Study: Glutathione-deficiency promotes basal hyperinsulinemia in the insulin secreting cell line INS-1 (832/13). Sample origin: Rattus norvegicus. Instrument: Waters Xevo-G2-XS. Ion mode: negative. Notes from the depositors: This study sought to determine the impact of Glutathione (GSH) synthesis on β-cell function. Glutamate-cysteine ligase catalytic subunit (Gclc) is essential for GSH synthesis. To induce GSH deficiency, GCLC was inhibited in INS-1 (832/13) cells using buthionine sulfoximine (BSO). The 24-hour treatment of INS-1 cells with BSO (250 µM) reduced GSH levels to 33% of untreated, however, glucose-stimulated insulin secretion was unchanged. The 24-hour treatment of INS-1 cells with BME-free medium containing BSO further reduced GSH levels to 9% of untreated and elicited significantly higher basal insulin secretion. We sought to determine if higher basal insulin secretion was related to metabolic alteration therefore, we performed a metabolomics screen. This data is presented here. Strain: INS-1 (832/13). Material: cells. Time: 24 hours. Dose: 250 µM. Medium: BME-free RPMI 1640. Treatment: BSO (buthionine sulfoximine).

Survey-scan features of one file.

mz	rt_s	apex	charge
459.325	29	1.5e4	1
559.087	29	1.2e4	-
929.577	29	1.0e4	-
841.512	29	9.2e3	1
461.052	29	9.1e3	-
1149.689	29	6.6e3	1
335.188	29	8.5e4	1
232.922	29	7.5e4	-
793.514	29	5.6e4	1
387.032	29	5.4e4	1
236.095	29	4.2e4	-
241.051	29	3.4e4	-
274.126	29	2.8e4	2
601.356	29	2.3e4	1
449.293	29	1.8e4	1
711.444	29	1.6e4	1
548.061	29	1.4e4	-
242.012	29	1.2e4	-
791.496	29	1.1e4	1
859.534	29	1.1e4	1
569.242	29	8.0e3	-
305.030	30	4.4e4	1
321.170	30	4.4e4	1
264.067	30	3.5e4	-
196.993	30	2.6e4	-
593.299	30	2.3e4	1
601.363	30	1.9e4	1
119.015	30	1.8e4	-
765.482	30	1.7e4	1
835.524	30	1.6e4	-
833.509	30	1.5e4	1
435.347	30	9.4e3	-
587.344	30	9.1e3	1
767.494	30	7.2e3	-
410.136	30	7.0e3	-
497.294	30	5.9e3	-
521.265	30	5.8e3	-
614.307	30	5.7e3	-
114.934	30	5.4e3	-
233.153	30	6.8e4	-
573.328	30	5.0e4	1
807.494	30	4.2e4	1
875.530	30	2.8e4	1
489.274	30	1.8e4	-
293.177	30	1.4e4	-
475.260	30	1.1e4	-
805.475	30	9.9e3	1
737.449	30	9.7e3	-
165.038	30	9.2e3	-
463.031	30	6.9e3	-
399.221	30	6.1e3	-
677.402	30	5.1e4	1
205.158	30	4.1e4	1
447.381	30	3.3e4	1
739.465	30	2.6e4	1
810.544	30	2.4e4	1
873.515	30	2.3e4	1
445.365	30	2.1e4	-
392.041	30	2.1e4	-
208.096	30	1.9e4	-
446.372	30	1.9e4	-
281.123	30	1.8e4	-
779.463	30	1.6e4	-
199.168	30	1.5e4	-
402.133	30	1.2e4	-
838.574	30	1.1e4	-
171.978	30	8.3e3	-
701.423	30	8.2e3	-
389.015	30	8.1e3	-
406.232	30	5.4e3	-
388.353	31	5.3e4	-
727.441	31	5.1e4	1
211.132	31	3.8e4	-
812.558	31	3.7e4	1
786.543	31	3.5e4	1
404.148	31	2.8e4	-
152.982	31	2.5e4	-
372.161	31	2.1e4	1
691.397	31	1.9e4	1
814.573	31	1.6e4	-
461.361	31	1.5e4	-
645.386	31	1.3e4	-
211.005	31	1.3e4	-
709.428	31	1.2e4	1
781.476	31	1.2e4	1
641.090	31	1.0e4	-
660.312	31	5.8e3	1
419.352	31	5.2e3	-
84.949	31	7.3e4	-
854.570	31	3.6e4	1
617.354	31	3.2e4	-
637.324	31	3.0e4	-
852.555	31	2.8e4	-
372.157	31	2.2e4	1
361.179	31	1.4e4	-
181.989	31	1.0e4	-
291.198	31	1.0e4	-
612.327	31	8.8e3	-
357.148	31	8.4e3	-
628.323	31	7.6e3	-
644.316	31	7.2e3	-
386.137	31	5.7e3	-
248.044	31	7.1e4	-
830.568	31	7.0e4	1
303.200	31	6.9e4	1
828.552	31	4.7e4	1
149.008	31	4.7e4	-
227.038	31	4.3e4	-
396.226	31	3.8e4	-
194.080	31	3.7e4	-
826.540	31	3.5e4	-
395.242	31	2.1e4	-
434.264	31	2.0e4	-
381.112	31	1.7e4	1
410.218	31	1.1e4	-
379.155	31	7.5e3	-
530.250	31	5.6e3	-
358.238	32	6.2e4	-
311.297	32	5.2e4	1
355.194	32	4.6e4	1
534.486	32	3.8e4	-
599.358	32	3.6e4	-
359.164	32	2.5e4	-
459.315	32	1.9e4	1
496.246	32	1.1e4	-
816.554	32	9.8e3	-
349.144	32	9.1e3	-
803.545	32	6.4e3	-
365.265	33	6.9e4	-
351.251	33	6.7e4	-
463.271	33	4.0e4	-
561.485	33	2.2e4	-
481.296	33	2.1e4	-
729.532	33	1.9e4	1
367.357	33	1.9e4	-
409.402	33	1.4e4	-
523.289	33	1.3e4	-
490.255	33	1.2e4	1
134.045	33	9.0e3	-
477.288	33	9.0e3	-
463.375	33	8.7e3	-
379.281	33	7.6e3	-
266.080	33	6.7e3	-
413.195	33	6.6e3	-
429.220	33	6.6e3	-
256.525	33	6.1e4	-
269.246	33	3.7e4	-
206.028	33	2.8e4	-
255.680	33	2.6e4	-
597.391	33	2.5e4	-
323.219	33	2.1e4	1
207.138	33	2.0e4	-
96.958	33	1.6e4	-
124.989	33	1.4e4	-
701.500	33	1.4e4	-
449.256	33	1.3e4	1
242.104	33	8.5e3	-
181.023	33	7.9e3	-
401.230	33	7.8e3	-
533.452	33	6.7e3	-
669.375	33	6.7e3	1
453.358	33	6.2e3	-
320.221	33	5.5e3	-
353.202	33	5.5e3	-
363.247	33	5.5e3	-
393.261	33	5.2e3	-
435.242	33	4.1e4	1
337.192	33	3.3e4	-
211.097	33	3.2e4	-
289.085	33	2.8e4	-
241.216	33	2.8e4	-
237.090	33	2.4e4	-
167.106	33	1.8e4	-
366.169	33	1.6e4	-
253.217	33	1.3e4	-
188.985	33	1.0e4	-
423.383	33	1.0e4	1
338.187	33	9.4e3	-
272.096	33	7.8e3	-
125.096	33	7.0e3	-
501.320	33	6.7e3	-
169.084	33	6.5e3	-
837.540	33	6.4e3	-
667.533	33	6.1e3	-
271.077	33	5.6e3	-
471.230	33	5.4e3	-
511.353	34	3.4e4	1
725.379	34	3.2e4	1
431.282	34	2.7e4	-
154.063	34	2.2e4	-
433.213	34	2.0e4	-
279.231	34	2.0e4	-
397.107	34	1.8e4	-
325.314	34	1.7e4	-
811.521	34	1.3e4	1
300.087	34	1.3e4	-
705.411	34	1.2e4	-
295.225	34	1.2e4	-
319.225	34	1.1e4	-
615.352	34	5.8e4	1
495.242	34	3.3e4	-
165.040	34	2.1e4	-
269.128	34	1.8e4	-
593.160	34	1.7e4	1
381.338	34	1.4e4	-
235.074	34	1.0e4	-
797.504	34	8.3e3	-
155.061	34	6.5e3	-
176.928	34	5.6e3	-
467.213	34	5.0e4	1
661.553	34	3.0e4	1
196.024	34	2.7e4	-
457.248	34	2.2e4	1
251.201	34	1.4e4	-
653.300	34	1.4e4	1
193.086	34	9.2e3	-
317.247	34	7.4e3	1
369.174	34	5.5e3	-
138.017	34	5.0e4	-
144.045	34	4.3e4	1
313.149	34	3.6e4	1
136.015	34	1.7e4	-
408.025	34	1.7e4	1
105.016	34	1.5e4	-
254.905	34	1.5e4	-
213.184	34	1.2e4	1
178.032	34	7.7e3	-
153.017	34	7.5e3	-
277.182	34	6.8e3	-
1024.703	34	6.7e3	1
613.336	35	5.7e4	1
415.251	35	5.4e4	-
429.079	35	4.1e4	-
154.946	35	4.1e4	-
172.956	35	3.3e4	-
135.043	35	3.2e4	-
232.922	35	2.8e4	1
119.975	35	2.5e4	-
769.404	35	2.0e4	1
493.227	35	1.9e4	1
196.993	35	1.6e4	-
76.969	35	1.6e4	-
209.988	35	1.4e4	-
409.270	35	1.1e4	-
235.143	35	1.0e4	-
202.053	35	9.6e3	-
423.262	35	7.8e3	-
214.913	35	7.6e3	-
749.436	35	6.9e3	-
515.210	35	6.6e3	-
314.871	35	6.0e3	-
178.985	35	5.3e3	-
303.232	35	3.8e4	-
185.154	35	3.4e4	1
94.980	35	2.9e4	-
469.306	35	2.3e4	-
501.133	35	2.2e4	1
150.000	35	2.0e4	-
119.015	35	1.2e4	-
256.958	35	1.1e4	-
143.048	35	8.2e3	-
998.683	35	5.7e3	-
353.195	35	5.3e3	-
472.345	35	8.1e4	-
110.973	35	2.6e4	-
305.082	35	2.5e4	1
470.324	35	1.8e4	1
153.980	35	1.8e4	-
369.162	35	1.8e4	1
1042.709	35	1.0e4	1
1040.700	35	7.2e3	1
461.248	35	6.1e3	-
440.283	36	1.2e4	-
464.280	36	1.2e4	-
466.298	36	1.2e4	-
499.308	36	1.1e4	1
813.433	36	1.1e4	1
529.291	36	5.8e3	-
434.235	36	3.1e4	-
249.151	36	2.9e4	-
146.964	36	2.3e4	-
541.321	36	1.2e4	-
531.309	36	7.5e3	-
255.032	36	6.4e3	-
438.266	36	6.2e3	-
416.282	36	5.5e4	-
371.060	36	5.0e4	1
410.236	36	4.5e4	1
367.354	36	2.8e4	-
359.294	36	2.8e4	1
218.097	36	2.0e4	-
363.325	36	1.4e4	-
412.249	36	1.0e4	-
427.261	36	8.0e3	-
402.267	36	7.4e3	1
414.265	36	7.0e3	-
361.308	36	6.6e3	-
404.282	36	5.6e3	-
383.295	36	5.4e3	-
337.309	37	8.5e4	1
333.279	37	6.4e4	1
188.038	37	6.1e4	1
339.325	37	5.6e4	1
335.293	37	2.1e4	-
248.973	37	1.7e4	-
319.262	37	1.3e4	-
665.351	37	9.6e3	1
223.133	37	9.5e3	-
645.325	37	5.5e3	-
318.150	37	5.3e3	-
467.262	37	2.3e4	-
263.046	37	1.0e4	-
637.514	37	1.0e4	-
156.962	37	6.7e3	-
950.482	37	6.6e3	1
475.242	37	6.5e3	-
609.484	37	7.8e4	1
299.202	37	7.0e4	1
303.549	37	5.3e4	-
295.263	37	3.3e4	1
607.468	37	3.1e4	1
297.279	37	2.5e4	1
631.470	37	2.4e4	1
635.498	37	2.1e4	-
653.455	37	1.8e4	1
629.452	37	1.6e4	1
371.221	37	1.2e4	1
655.475	37	1.1e4	-
677.457	37	9.1e3	1
615.531	37	8.7e3	1
613.515	37	7.5e3	-
291.232	37	7.2e3	-
663.403	37	7.2e3	-
539.250	37	6.1e3	-
617.546	37	5.8e3	-
425.127	37	5.6e3	1
285.441	38	8.0e4	-
633.484	38	6.2e4	1
282.557	38	6.1e4	-
180.032	38	4.1e4	-
286.439	38	3.7e4	-
286.550	38	3.4e4	-
393.227	38	2.6e4	-
470.208	38	2.2e4	1
366.224	38	1.6e4	1
412.209	38	1.5e4	1
533.203	38	1.0e4	-
266.080	38	5.9e3	-
368.241	38	5.0e4	1
365.266	38	2.5e4	-
349.234	38	2.2e4	1
286.660	38	1.8e4	-
895.769	38	1.1e4	1
893.752	38	1.1e4	1
939.739	38	5.5e3	-
351.251	38	6.8e4	1
228.069	38	4.7e4	1
583.467	38	3.6e4	1
891.738	38	9.8e3	-
93.032	39	8.2e4	1
347.219	39	1.5e4	-
280.540	39	1.2e4	-
164.016	39	1.0e4	-
376.251	39	9.0e3	-
573.483	39	5.9e3	-
386.235	39	2.3e4	1
581.453	39	2.2e4	1
867.744	39	6.9e3	-
235.136	39	5.5e3	-
559.468	39	6.8e4	1
171.011	39	3.8e4	-
605.456	39	1.7e4	1
579.436	39	5.9e3	-
863.709	39	5.9e3	-
259.241	39	4.9e4	-
360.219	39	4.9e4	1
340.207	39	4.5e4	-
555.437	39	3.4e4	-
839.710	39	1.5e4	1
547.471	39	1.4e4	1
174.022	39	1.4e4	-
577.455	39	7.8e3	-
531.438	40	4.5e4	1
337.234	40	4.3e4	1
253.504	40	3.4e4	-
811.677	40	2.8e4	1
533.688	40	2.7e4	-
348.221	40	2.1e4	-
549.428	40	1.9e4	1
193.089	40	1.6e4	-
601.441	40	1.4e4	-
468.216	40	1.3e4	1
461.291	40	8.3e3	-
436.296	40	7.0e3	-
200.012	40	6.9e3	-
151.039	40	6.8e3	-
332.174	40	1.6e4	2
483.168	40	9.7e3	-
687.336	40	7.2e3	-
233.013	40	6.3e3	-
